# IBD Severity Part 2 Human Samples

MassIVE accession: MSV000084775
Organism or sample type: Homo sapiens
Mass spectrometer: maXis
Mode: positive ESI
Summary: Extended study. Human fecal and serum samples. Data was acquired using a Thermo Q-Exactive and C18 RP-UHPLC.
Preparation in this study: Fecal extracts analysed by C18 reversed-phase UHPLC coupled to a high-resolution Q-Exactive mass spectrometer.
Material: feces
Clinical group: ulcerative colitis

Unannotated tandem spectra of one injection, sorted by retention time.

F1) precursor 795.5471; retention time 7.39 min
MAJOR (>50%) | 795.5457
MODERATE (10-50%) | 355.2625
MINOR (<10%) | 132.9863,709.4957,727.5293,791.5779

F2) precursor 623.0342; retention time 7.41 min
MAJOR (>50%) | 540.0063,623.0325
MODERATE (10-50%) | 393.9683,455.9875,475.9903,477.9895,558.0179
MINOR (<10%) | 289.9426,331.9524,351.9602,353.9547,395.9692,413.9757,415.9741,457.9876,478.9880,541.0070,559.0262

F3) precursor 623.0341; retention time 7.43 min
MAJOR (>50%) | 540.0063,623.0320
MODERATE (10-50%) | 393.9686,455.9871,475.9952,477.9897,541.0096,558.0159
MINOR (<10%) | 289.9433,290.9295,331.9547,352.9434,413.9786,415.9730,457.9859,478.9913

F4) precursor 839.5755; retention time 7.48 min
MAJOR (>50%) | 357.2806,839.5682
MODERATE (10-50%) | 358.2845,397.3051
MINOR (<10%) | 355.2590,655.1712

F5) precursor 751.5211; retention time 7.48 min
MAJOR (>50%) | 751.5181
MODERATE (10-50%) | 357.2760
MINOR (<10%) | 109.1034,133.9813,339.2644,749.4850

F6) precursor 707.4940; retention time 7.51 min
MAJOR (>50%) | 707.4904
MINOR (<10%) | 230.0290,471.1894,507.3107

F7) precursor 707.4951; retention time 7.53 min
MAJOR (>50%) | 707.4927
MINOR (<10%) | 507.3143,531.0126,658.4145

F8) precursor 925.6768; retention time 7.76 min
MAJOR (>50%) | 357.2784
MODERATE (10-50%) | 339.2700,358.2837
MINOR (<10%) | 135.1203,215.1763,261.1871,321.2545,340.2661,357.2247,359.2824,375.2870

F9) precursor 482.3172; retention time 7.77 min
MAJOR (>50%) | 357.2788
MODERATE (10-50%) | 153.0908,223.0616,288.9268,299.0606,300.0618,356.9766,358.2860,373.1018,425.3432

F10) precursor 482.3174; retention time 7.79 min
MAJOR (>50%) | 357.2758,482.3159
MODERATE (10-50%) | 213.0693,299.0569,355.0638

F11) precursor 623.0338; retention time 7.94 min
MAJOR (>50%) | 540.0074,623.0333
MODERATE (10-50%) | 331.9502,393.9715,415.9750,455.9865,475.9942,477.9912,558.0164
MINOR (<10%) | 333.9504,351.9592,411.9763,413.9777,457.9869,478.9943,541.0109

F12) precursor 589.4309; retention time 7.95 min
MAJOR (>50%) | 589.4291
MINOR (<10%) | 165.0678,558.0168

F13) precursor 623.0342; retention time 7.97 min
MAJOR (>50%) | 540.0062,623.0302
MODERATE (10-50%) | 393.9703,415.9715,455.9905,475.9928,477.9914,541.0109,558.0177
MINOR (<10%) | 291.9455,331.9522,351.9593,413.9793,457.9835,559.0188

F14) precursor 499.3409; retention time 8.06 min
MAJOR (>50%) | 499.3366
MINOR (<10%) | 107.0839,149.1343,337.2041,431.2392,497.2907,497.3267

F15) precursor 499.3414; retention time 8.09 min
MAJOR (>50%) | 499.3394
MINOR (<10%) | 155.0079,321.2047,496.3059,497.2786

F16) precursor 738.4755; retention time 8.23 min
MAJOR (>50%) | 738.4731
MINOR (<10%) | 225.2580,232.1253,735.5067,736.0089

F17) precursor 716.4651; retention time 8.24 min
MAJOR (>50%) | 716.4609
MODERATE (10-50%) | 166.0905
MINOR (<10%) | 133.0862,177.1109,212.1378,254.1508

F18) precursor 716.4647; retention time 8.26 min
MAJOR (>50%) | 716.4594
MODERATE (10-50%) | 485.3575
MINOR (<10%) | 133.0844,254.1387,552.3081,713.9808

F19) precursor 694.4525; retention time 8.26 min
MAJOR (>50%) | 694.4476
MINOR (<10%) | 87.0459,133.0863,135.0805,155.1088,166.0894,177.1112,373.2902,485.3602,683.4717,691.4608,691.9360

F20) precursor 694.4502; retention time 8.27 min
MAJOR (>50%) | 694.4479
MINOR (<10%) | 133.0852,166.0898,212.1361,243.1590,486.3655,571.8406,691.7615

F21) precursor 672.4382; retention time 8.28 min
MAJOR (>50%) | 672.4324
MINOR (<10%) | 82.9461,89.0594,133.0840,166.0901,333.1941,485.3647,486.3548,549.8267,669.9493

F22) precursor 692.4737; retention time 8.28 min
MAJOR (>50%) | 210.1166,485.3579
MODERATE (10-50%) | 133.0860,265.1707,355.2733,565.3826

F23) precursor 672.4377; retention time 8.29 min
MAJOR (>50%) | 672.4320
MINOR (<10%) | 89.0601,133.0856,177.1152,188.1036,232.1292,254.1436,331.1768,485.3632,486.3656,549.3161,667.4156,669.9694,670.4451

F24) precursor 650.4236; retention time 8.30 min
MAJOR (>50%) | 650.4205
MINOR (<10%) | 113.1336,133.0862,188.1049,210.1152,239.1489,335.2550,486.3651,527.3096,591.6971,639.4316

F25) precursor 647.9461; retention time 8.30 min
MAJOR (>50%) | 133.0855,188.0989,345.2581,375.2251,613.2354

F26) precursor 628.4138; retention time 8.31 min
MAJOR (>50%) | 628.4068
MINOR (<10%) | 133.0854,177.1148,243.1501

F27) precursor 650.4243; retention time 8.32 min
MAJOR (>50%) | 650.4225
MINOR (<10%) | 89.0590,133.0858,166.0887,177.1114,188.1038,210.1145,221.1378,226.9552,335.2514,647.4443,647.9217,648.4847

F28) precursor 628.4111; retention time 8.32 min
MAJOR (>50%) | 628.4090
MINOR (<10%) | 89.0584,133.0857,142.1636,166.0884,188.1038,393.2180,485.3590,505.3022,525.2820,569.4510,577.3672,577.8730,619.4422,625.0398,626.4417

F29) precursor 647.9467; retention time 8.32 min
MAJOR (>50%) | 89.0592,133.0860,144.0768,335.2575,527.3098
MODERATE (10-50%) | 177.1172,645.0085

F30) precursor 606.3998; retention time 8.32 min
MAJOR (>50%) | 606.3953
MODERATE (10-50%) | 89.0601,177.1143
MINOR (<10%) | 64.9782,124.0788,133.0846,200.9514,221.1402,243.1507,271.1205,333.1942,603.4537,604.4417

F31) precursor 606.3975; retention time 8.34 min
MAJOR (>50%) | 606.3960
MINOR (<10%) | 80.0585,89.0577,133.0856,226.9526,254.1403,336.9280,548.1675,603.3861,603.4410,604.4268

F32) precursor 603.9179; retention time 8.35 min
MAJOR (>50%) | 133.0846,188.1064
MODERATE (10-50%) | 89.0600,144.0756,254.1468,377.2110,529.3150

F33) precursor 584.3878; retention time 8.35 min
MAJOR (>50%) | 584.3804
MODERATE (10-50%) | 535.3371
MINOR (<10%) | 89.0587,133.0845,166.0905,177.1087,210.1211,536.3315,537.3431,541.1649,557.2371,558.0095,562.8631,581.3925

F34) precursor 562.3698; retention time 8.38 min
MAJOR (>50%) | 562.3698
MINOR (<10%) | 133.0854,146.0970,177.1144,188.1019,221.1394,232.1275,237.1154,349.1852,357.2796,435.3246,504.3968,529.3149,559.2874,559.3798,559.4161,560.1231,560.3916

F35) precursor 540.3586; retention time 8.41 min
MAJOR (>50%) | 540.3558
MINOR (<10%) | 80.9495,89.0605,144.0860,184.8924,188.1098,210.1171,295.1512,299.0605,355.0755,356.0639,357.0756,419.3596,429.7533,481.2508,497.2934,537.3535,538.2952

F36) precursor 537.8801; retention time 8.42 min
MAJOR (>50%) | 223.0591,355.0722,371.1039,535.2717,536.2811
MODERATE (10-50%) | 89.0623,144.0747,198.8624,256.2672,283.1752,301.0601,357.0643,372.1167,535.3320,536.2532

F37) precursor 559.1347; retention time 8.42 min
MAJOR (>50%) | 559.1303
MINOR (<10%) | 224.0679,225.0377,301.2119,355.0734,499.2812

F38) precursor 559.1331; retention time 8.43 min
MAJOR (>50%) | 559.1305
MINOR (<10%) | 89.0611,185.8923,207.0338,223.0654,224.0649,225.0565,226.0545,283.0491,286.0140,301.2042,355.0721,356.0702,357.0677,358.0731,377.1716,557.3334

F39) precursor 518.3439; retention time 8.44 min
MAJOR (>50%) | 518.3417
MINOR (<10%) | 89.0580,133.0851,177.1113,281.0512,299.0596,336.1237,415.0352,515.3346,515.3897,516.3950

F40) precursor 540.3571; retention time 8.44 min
MAJOR (>50%) | 540.3557
MODERATE (10-50%) | 223.0659,355.0683,356.0696,357.0673,372.1017
MINOR (<10%) | 133.0836,224.0640,225.0581,267.9956,281.0512,285.0134,286.0079,299.0606,358.0724,359.0739,371.0943,373.1006

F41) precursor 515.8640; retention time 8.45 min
MAJOR (>50%) | 133.0862,513.3525
MODERATE (10-50%) | 314.8510,376.2755,513.4996

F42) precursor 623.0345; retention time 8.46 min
MAJOR (>50%) | 540.0071,623.0332
MODERATE (10-50%) | 475.9903,477.9917,558.0153
MINOR (<10%) | 331.9523,351.9628,373.9683,393.9716,415.9727,455.9878,478.9860,541.0073

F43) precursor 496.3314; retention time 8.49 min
MAJOR (>50%) | 496.3285
MINOR (<10%) | 90.0664,158.9102,177.1094,195.1012,237.1098

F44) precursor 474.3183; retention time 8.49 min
MAJOR (>50%) | 474.3168
MINOR (<10%) | 133.0883,200.9534,363.1742,471.2136,471.3530,472.3658

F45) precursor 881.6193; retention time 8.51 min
MAJOR (>50%) | 881.6192
MODERATE (10-50%) | 881.5245

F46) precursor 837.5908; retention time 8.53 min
MAJOR (>50%) | 837.5917
MINOR (<10%) | 106.9653,602.3918

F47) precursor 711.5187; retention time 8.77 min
MAJOR (>50%) | 711.5146
MODERATE (10-50%) | 338.2346
MINOR (<10%) | 337.2322,425.2159,629.8930,709.4907

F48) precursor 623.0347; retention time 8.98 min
MAJOR (>50%) | 540.0048,623.0322
MODERATE (10-50%) | 393.9702,413.9797,455.9885,475.9946,477.9865,558.0147
MINOR (<10%) | 290.9299,331.9529,415.9730,457.9836,478.9939,541.0029

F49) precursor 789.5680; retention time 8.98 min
MAJOR (>50%) | 789.5623
MINOR (<10%) | 184.8923

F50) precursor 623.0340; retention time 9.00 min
MAJOR (>50%) | 540.0064,623.0327
MODERATE (10-50%) | 393.9692,413.9815,455.9852,475.9922,477.9884,558.0168
MINOR (<10%) | 291.9357,329.9597,331.9530,351.9573,415.9696,478.9913

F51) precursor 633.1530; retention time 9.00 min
MAJOR (>50%) | 633.1497
MINOR (<10%) | 73.0489,80.9489,225.0427,226.0526,227.0364,285.0067,286.0144,287.0138,299.0874,355.0720,356.0695,357.0681,358.0658,359.0374,360.0280,361.0241,362.0215

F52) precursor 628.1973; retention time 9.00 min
MAJOR (>50%) | 223.0647,355.0704
MODERATE (10-50%) | 73.0480,167.0540,225.0442,266.9966,281.0523,285.0109,299.0634,300.0595,341.0262,356.0681,357.0657,359.0298,360.0322,371.1006
MINOR (<10%) | 207.0302,429.0926

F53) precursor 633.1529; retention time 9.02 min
MAJOR (>50%) | 633.1499
MINOR (<10%) | 223.0631,224.0623,225.0432,226.0596,271.0048,286.0152,287.0106,299.0657,300.0639,343.0250,355.0662,356.0669,357.0681,358.0601,359.0712,361.0282,631.4660

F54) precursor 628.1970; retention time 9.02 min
MAJOR (>50%) | 223.0635,299.0612,355.0670
MODERATE (10-50%) | 224.0658,225.0448,266.9977,281.0500,285.0114,341.0179,356.0708,357.0679,358.0672,359.0286,371.0987,373.0997,429.0923
MINOR (<10%) | 297.0848,372.1005

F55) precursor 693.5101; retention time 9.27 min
MAJOR (>50%) | 693.5042
MODERATE (10-50%) | 360.3223
MINOR (<10%) | 123.1174,173.1357,261.0827,295.1142,361.3279,691.4771

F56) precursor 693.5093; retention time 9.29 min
MAJOR (>50%) | 693.5074
MODERATE (10-50%) | 360.3199
MINOR (<10%) | 190.9034,356.2616,394.2837,691.4825

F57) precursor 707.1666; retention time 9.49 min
MAJOR (>50%) | 707.1656
MINOR (<10%) | 177.0922,184.8871,223.0622,355.0657,356.0684,360.3172,704.5363,704.6954

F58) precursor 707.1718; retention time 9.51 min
MAJOR (>50%) | 707.1682
MINOR (<10%) | 223.0655,224.0637,225.0448,285.0121,298.0835,299.0652,300.0672,301.0597,355.0687,356.0697,357.0693,358.0726,359.0240,361.0251,373.0968,430.0906,431.0806

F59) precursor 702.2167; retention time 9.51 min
MAJOR (>50%) | 355.0711
MODERATE (10-50%) | 149.0437,223.0644,225.0429,281.0525,285.0093,299.0619,341.0190,356.0721,357.0690,359.0325,360.0320,371.0986,372.1031,429.0882,430.0885,445.1196
MINOR (<10%) | 297.0811

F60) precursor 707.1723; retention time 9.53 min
MAJOR (>50%) | 707.1708
MINOR (<10%) | 223.0632,281.0494,283.0479,285.0105,298.0831,299.0648,301.0553,342.0088,355.0735,356.0710,357.0699,359.0317,361.0285,371.1024,373.0977,431.0875,704.5303
